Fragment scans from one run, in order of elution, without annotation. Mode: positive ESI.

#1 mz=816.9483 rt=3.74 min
351.201 (100), 816.947 (87), 478.266 (81), 379.196 (63), 450.271 (39), 591.349 (23), 479.266 (23), 421.228 (22), 380.195 (21), 352.207 (20)

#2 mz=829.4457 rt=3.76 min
136.076 (100), 292.127 (93), 829.436 (57), 341.181 (50), 772.403 (47), 181.094 (44), 349.154 (38), 658.351 (29), 275.103 (28), 147.115 (22)

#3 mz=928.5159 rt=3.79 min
514.290 (100), 326.169 (89), 758.409 (64), 227.102 (44), 928.515 (36), 268.164 (31), 245.130 (30), 439.258 (29), 471.221 (27), 570.284 (26)

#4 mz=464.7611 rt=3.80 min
227.102 (100), 245.128 (57), 217.133 (49), 326.171 (35), 189.122 (28), 199.109 (27), 228.108 (18), 298.178 (17), 171.113 (15), 143.118 (15)

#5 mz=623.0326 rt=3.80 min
540.007 (100), 623.032 (96), 477.988 (34), 558.017 (33), 475.994 (25), 393.969 (20), 455.989 (16), 413.977 (16), 415.971 (13), 541.011 (13)

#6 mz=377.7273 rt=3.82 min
197.128 (100), 296.196 (71), 169.133 (32), 263.139 (30), 206.106 (23), 317.116 (21), 205.098 (14), 299.108 (13), 297.200 (10), 294.183 (10)

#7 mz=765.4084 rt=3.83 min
244.128 (100), 213.120 (24), 245.128 (21), 227.104 (11), 136.076 (9), 147.074 (9), 424.175 (8), 655.338 (7), 613.333 (7), 263.139 (7)

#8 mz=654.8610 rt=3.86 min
213.157 (100), 185.163 (81), 230.111 (72), 312.224 (44), 213.127 (38), 229.155 (31), 201.122 (30), 136.073 (27), 217.135 (23), 213.089 (18)

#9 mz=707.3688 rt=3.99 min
229.155 (100), 229.120 (30), 440.251 (28), 212.102 (27), 230.158 (15), 534.219 (15), 647.304 (13), 328.195 (8), 199.146 (8), 197.128 (8)

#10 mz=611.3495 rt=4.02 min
245.113 (100), 296.196 (21), 197.128 (14), 583.327 (14), 246.117 (11), 455.264 (10), 342.181 (9), 395.266 (8), 169.135 (8), 148.061 (6)

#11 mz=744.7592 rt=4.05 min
383.156 (100), 308.195 (33), 209.128 (32), 323.099 (30), 384.160 (24), 407.266 (14), 600.371 (12), 197.126 (10), 226.153 (9), 195.114 (8)

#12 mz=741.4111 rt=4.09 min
505.232 (100), 296.196 (62), 279.136 (51), 395.264 (43), 166.053 (41), 197.128 (37), 227.103 (34), 583.321 (33), 506.234 (23), 340.186 (18)

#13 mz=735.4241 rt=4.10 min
296.197 (100), 197.129 (65), 169.133 (46), 395.263 (40), 600.372 (27), 227.101 (26), 583.320 (23), 455.265 (22), 229.156 (21), 226.159 (18)

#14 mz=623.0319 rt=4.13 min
540.006 (100), 623.031 (91), 477.988 (38), 558.016 (37), 475.995 (26), 393.970 (24), 455.985 (17), 415.971 (15), 413.977 (15), 541.007 (12)

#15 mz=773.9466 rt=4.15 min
462.265 (100), 480.276 (45), 463.269 (30), 498.287 (29), 337.251 (16), 481.279 (14), 516.297 (12), 499.289 (9), 464.268 (9), 338.255 (4)

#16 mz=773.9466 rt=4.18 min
462.266 (100), 480.276 (50), 463.269 (31), 498.287 (29), 337.251 (17), 481.279 (16), 516.297 (12), 499.290 (9), 464.266 (9), 482.278 (5)

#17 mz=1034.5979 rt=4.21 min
462.266 (100), 480.276 (56), 498.287 (33), 463.270 (32), 481.280 (18), 337.251 (13), 516.298 (12), 499.290 (11), 464.268 (10), 1031.592 (6)

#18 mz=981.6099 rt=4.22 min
462.266 (100), 412.283 (90), 480.276 (39), 430.294 (34), 463.271 (28), 413.287 (27), 337.251 (26), 498.286 (18), 448.306 (17), 481.282 (12)

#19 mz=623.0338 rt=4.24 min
623.033 (100), 540.006 (96), 477.990 (39), 558.018 (35), 475.993 (23), 393.971 (22), 455.986 (20), 413.976 (13), 541.012 (13), 415.970 (12)

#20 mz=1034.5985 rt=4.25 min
462.266 (100), 480.276 (58), 498.286 (34), 463.269 (32), 481.280 (19), 337.251 (13), 516.297 (13), 499.290 (10), 464.267 (10), 1031.594 (6)

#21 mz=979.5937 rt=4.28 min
462.266 (100), 480.276 (44), 463.270 (29), 446.288 (23), 337.252 (19), 498.288 (19), 464.294 (14), 481.280 (13), 428.281 (10), 447.292 (6)

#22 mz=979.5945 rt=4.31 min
462.267 (100), 480.276 (42), 463.269 (30), 412.282 (24), 337.248 (23), 464.283 (18), 498.288 (17), 481.276 (16), 446.285 (12), 428.273 (10)

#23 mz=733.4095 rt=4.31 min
227.102 (100), 296.196 (57), 489.239 (45), 583.325 (36), 263.141 (34), 340.185 (32), 395.257 (30), 462.264 (22), 197.127 (22), 184.071 (19)

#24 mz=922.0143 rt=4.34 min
922.014 (100), 403.163 (21), 462.264 (21), 385.154 (11), 296.193 (8), 464.280 (7), 375.186 (6), 229.153 (6), 463.265 (6), 315.135 (5)

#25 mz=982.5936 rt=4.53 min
464.283 (100), 412.284 (58), 430.293 (47), 428.278 (33), 465.284 (30), 466.308 (24), 410.268 (21), 448.303 (17), 335.236 (15), 462.268 (15)

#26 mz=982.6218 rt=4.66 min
464.281 (100), 482.291 (41), 465.285 (31), 466.313 (31), 430.295 (24), 480.331 (16), 448.306 (13), 500.306 (13), 483.296 (13), 412.284 (11)

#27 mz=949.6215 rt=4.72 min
464.281 (100), 465.284 (30), 466.292 (10), 414.298 (10), 482.292 (10), 412.283 (9), 430.294 (8), 426.297 (6), 339.265 (5), 502.314 (5)

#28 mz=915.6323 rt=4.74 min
412.283 (100), 430.294 (60), 413.287 (30), 337.250 (25), 414.298 (25), 431.296 (16), 466.317 (14), 448.304 (14), 432.309 (9), 319.240 (6)

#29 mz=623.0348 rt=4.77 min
623.033 (100), 540.006 (99), 477.989 (42), 558.016 (38), 475.993 (25), 393.970 (25), 455.988 (21), 413.975 (16), 541.015 (15), 415.970 (15)

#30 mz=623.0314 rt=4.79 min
623.032 (100), 540.007 (97), 477.989 (42), 558.017 (30), 475.993 (25), 393.970 (20), 455.987 (19), 415.972 (15), 413.976 (14), 541.012 (14)

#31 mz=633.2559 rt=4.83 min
299.137 (100), 301.120 (33), 255.113 (30), 283.109 (26), 633.253 (20), 300.142 (17), 284.112 (10), 427.139 (9), 429.163 (9), 317.109 (9)

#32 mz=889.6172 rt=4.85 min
430.295 (100), 466.313 (92), 412.282 (68), 448.305 (41), 467.314 (27), 431.300 (26), 413.288 (26), 353.248 (22), 371.258 (21), 429.285 (20)

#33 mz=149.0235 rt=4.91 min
149.025 (100), 121.030 (81), 111.045 (16), 122.033 (12), 121.002 (8), 141.067 (3)

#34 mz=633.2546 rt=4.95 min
355.262 (100), 299.138 (85), 465.252 (37), 356.265 (27), 463.233 (24), 633.255 (17), 300.141 (14), 447.241 (14), 301.117 (12), 427.147 (12)

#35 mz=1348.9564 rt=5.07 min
432.309 (100), 414.298 (49), 450.321 (43), 433.313 (29), 415.302 (16), 899.638 (15), 451.322 (13), 900.641 (9), 489.319 (7), 472.305 (6)

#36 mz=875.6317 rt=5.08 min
414.301 (100), 432.309 (74), 413.300 (66), 430.294 (57), 412.282 (54), 355.261 (52), 470.286 (51), 431.306 (42), 373.272 (37), 415.304 (27)

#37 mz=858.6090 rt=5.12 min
414.298 (100), 415.302 (30), 432.310 (21), 450.318 (11), 339.268 (9), 433.312 (6), 416.306 (4), 472.303 (4), 451.323 (3), 321.256 (3)

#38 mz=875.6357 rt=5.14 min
413.303 (100), 414.302 (86), 395.293 (48), 431.312 (41), 432.311 (36), 450.322 (33), 355.263 (32), 471.307 (27), 415.303 (22), 373.273 (20)

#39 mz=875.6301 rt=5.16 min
413.303 (100), 431.313 (57), 355.261 (39), 414.306 (31), 373.272 (25), 432.316 (19), 356.268 (10), 395.291 (7), 374.275 (7), 415.308 (6)

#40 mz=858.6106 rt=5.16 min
414.300 (100), 413.302 (52), 355.262 (51), 356.291 (33), 432.310 (24), 411.290 (23), 415.302 (22), 431.314 (22), 395.290 (15), 373.270 (12)

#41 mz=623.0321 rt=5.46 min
540.004 (100), 623.033 (96), 477.990 (43), 558.018 (35), 393.969 (24), 475.991 (24), 455.984 (21), 413.976 (15), 541.010 (14), 331.952 (12)

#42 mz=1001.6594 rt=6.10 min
522.353 (100), 349.059 (34), 184.073 (32), 523.356 (30), 104.106 (14), 350.063 (7), 524.360 (6), 504.347 (5), 544.328 (3), 510.352 (2)

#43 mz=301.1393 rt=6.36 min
301.136 (100), 190.962 (69), 228.975 (31), 246.986 (21), 172.953 (18), 271.070 (16), 184.076 (13), 136.932 (11), 240.096 (11), 246.083 (9)

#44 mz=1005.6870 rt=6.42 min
524.368 (100), 525.372 (29), 184.073 (27), 104.107 (13), 506.359 (6), 526.375 (5), 507.363 (2), 185.077 (1), 341.302 (1), 546.357 (1)

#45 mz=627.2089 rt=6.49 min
301.139 (100), 302.146 (22), 349.064 (14), 350.316 (8), 184.074 (7), 624.060 (7), 624.025 (5), 301.070 (5), 350.054 (5), 303.136 (3)

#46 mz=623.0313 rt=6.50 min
540.006 (100), 623.033 (96), 327.076 (49), 477.988 (36), 558.017 (27), 393.971 (24), 475.989 (21), 184.075 (20), 455.983 (18), 415.970 (17)

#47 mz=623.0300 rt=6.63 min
540.007 (100), 623.031 (99), 477.987 (44), 558.018 (31), 475.995 (30), 393.971 (26), 455.986 (23), 327.077 (16), 541.009 (16), 331.954 (16)

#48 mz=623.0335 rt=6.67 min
540.002 (100), 623.033 (96), 477.988 (42), 558.017 (31), 475.992 (23), 415.975 (19), 393.968 (18), 455.988 (18), 327.076 (16), 413.977 (15)

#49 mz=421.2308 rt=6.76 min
421.229 (100), 321.144 (72), 221.056 (52), 146.980 (43), 184.075 (25), 402.351 (23), 203.044 (20), 364.329 (18), 335.161 (16), 339.223 (16)

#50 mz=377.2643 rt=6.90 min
377.265 (100), 121.103 (23), 133.102 (21), 287.240 (18), 105.067 (16), 187.147 (15), 119.085 (13), 131.081 (12), 203.176 (12), 171.112 (12)

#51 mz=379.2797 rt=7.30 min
379.281 (100), 350.302 (12), 362.300 (7), 113.050 (6), 122.069 (6), 264.269 (6), 121.061 (5), 377.205 (5), 155.077 (5), 334.319 (4)

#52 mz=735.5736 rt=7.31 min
379.280 (100), 184.073 (82), 380.284 (23), 185.078 (6), 381.284 (3), 378.295 (2)

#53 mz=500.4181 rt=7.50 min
500.417 (100), 482.408 (62), 216.112 (47), 483.412 (20), 217.117 (11), 184.073 (5), 484.410 (5), 482.282 (2), 218.115 (2), 483.325 (2)

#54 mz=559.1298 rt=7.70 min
559.132 (100), 301.050 (5), 223.062 (5), 357.062 (5), 226.047 (4), 225.049 (4), 227.041 (3), 300.057 (3), 299.061 (3), 287.006 (3)

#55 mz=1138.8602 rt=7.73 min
780.552 (100), 781.554 (50), 782.564 (35), 721.475 (26), 597.486 (14), 783.568 (12), 722.479 (11), 146.981 (10), 723.492 (8), 598.490 (5)

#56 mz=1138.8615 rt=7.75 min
780.550 (100), 781.556 (50), 782.564 (40), 721.479 (28), 597.483 (17), 146.981 (13), 722.482 (12), 783.571 (12), 723.493 (10), 184.072 (8)

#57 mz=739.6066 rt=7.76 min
184.074 (100), 185.076 (21), 381.292 (15), 186.077 (11), 146.981 (8), 601.522 (8), 382.298 (6), 683.501 (4), 681.487 (3), 736.534 (3)

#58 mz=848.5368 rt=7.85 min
146.982 (100), 184.073 (89), 780.556 (77), 721.473 (64), 597.486 (61), 781.558 (38), 598.489 (32), 722.486 (27), 782.568 (26), 575.477 (14)

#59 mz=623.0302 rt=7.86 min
623.033 (100), 540.007 (83), 477.987 (53), 558.014 (43), 475.995 (25), 415.972 (22), 413.980 (19), 393.964 (19), 351.959 (19), 455.987 (17)

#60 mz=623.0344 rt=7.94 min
540.007 (100), 623.031 (88), 477.986 (28), 475.994 (27), 558.021 (25), 413.977 (22), 393.963 (21), 331.956 (16), 455.984 (15), 541.003 (10)

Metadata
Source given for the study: animalia
Acquired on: maXis
Preparation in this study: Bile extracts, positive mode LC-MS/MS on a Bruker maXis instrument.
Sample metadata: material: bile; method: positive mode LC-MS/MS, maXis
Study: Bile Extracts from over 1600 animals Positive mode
